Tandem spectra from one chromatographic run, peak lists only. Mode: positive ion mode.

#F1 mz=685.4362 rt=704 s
strong (>30%): 685.4366
weak (<5%): 158.9651

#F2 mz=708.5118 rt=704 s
strong (>30%): 551.3307 663.4545 607.3895 495.2692 664.4593 608.3959 552.3336
medium (5-30%): 496.2713 665.4565 439.2050 705.4683 553.3323 664.3929
weak (<5%): 216.9343 609.3984 705.8117

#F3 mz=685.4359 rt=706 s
strong (>30%): 685.4363

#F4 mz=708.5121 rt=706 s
strong (>30%): 607.3926 551.3304 663.4543 495.2659 608.3944 664.4580
medium (5-30%): 552.3352 496.2703 439.2058 665.4612 553.3378 609.4013
weak (<5%): 497.2740 440.2078

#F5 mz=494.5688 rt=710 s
strong (>30%): 494.5675
medium (5-30%): 158.9662 184.8894 361.8221

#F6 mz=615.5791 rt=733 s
strong (>30%): 615.5822
weak (<5%): 90.9789 158.9612

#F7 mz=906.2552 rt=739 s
strong (>30%): 355.0697 429.0899 239.0965 299.0628 359.0310 430.0905 356.0714
medium (5-30%): 225.0455 221.0850 281.0490 357.0671 415.0373 431.0891 360.0295 300.0641 341.0217 361.0324 149.0457 226.0437 489.0598 167.0547 295.1073 400.9814 147.0673 503.1076 418.9980 240.0973 417.0375

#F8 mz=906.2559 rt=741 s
strong (>30%): 355.0699 429.0889 239.0960 299.0620 359.0294 356.0692
medium (5-30%): 430.0908 149.0463 225.0431 357.0672 167.0558 431.0898 221.0840 360.0305 281.0500 295.1052 341.0175 415.0367 285.0096 301.0626 503.1089 222.0885 373.0820 240.0980 418.9986 207.0340 227.0283 361.0273

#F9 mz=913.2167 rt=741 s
strong (>30%): 911.2148 913.2142
medium (5-30%): 356.0729
weak (<5%): 299.0643 430.0836 361.0258 300.0591 432.0844 357.0622 241.0938 359.0710 355.0813 358.0660 240.0966 283.0600

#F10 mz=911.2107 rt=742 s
strong (>30%): 911.2119
medium (5-30%): 355.0745 431.0895 357.0676 239.0952 356.0698 359.0299 429.0872 430.0922 299.0624 241.0929 341.0169 149.0470 225.0481
weak (<5%): 281.0495 240.0993 167.0536 432.0979 360.0278 415.0416 301.0605 361.0302 226.0463 300.0562 416.0339 221.0842 343.0150 282.0562

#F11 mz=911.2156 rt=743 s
strong (>30%): 911.2133
medium (5-30%): 355.0696 429.0892 430.0897 431.0891 359.0314 239.0954 299.0624 357.0703 225.0453
weak (<5%): 356.0658 300.0612 221.0881 149.0429 167.0579 360.0313 241.0896 432.0836 358.0712 226.0481 301.0635 281.0509 361.0213 295.1079 415.0338 341.0168 342.0191 283.0484

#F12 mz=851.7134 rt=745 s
strong (>30%): 851.7104
medium (5-30%): 549.4828

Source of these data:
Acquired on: maXis
Study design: Grain, plant, animal-feed and complex food samples from the Global FoodOmics project were profiled by untargeted LC-MS/MS. The design is a survey of many different foods with no intervention.
Run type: standard
Material: standard mix
Method: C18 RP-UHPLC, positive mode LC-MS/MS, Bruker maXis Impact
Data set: GFOP - Food - Plate22 grain complex
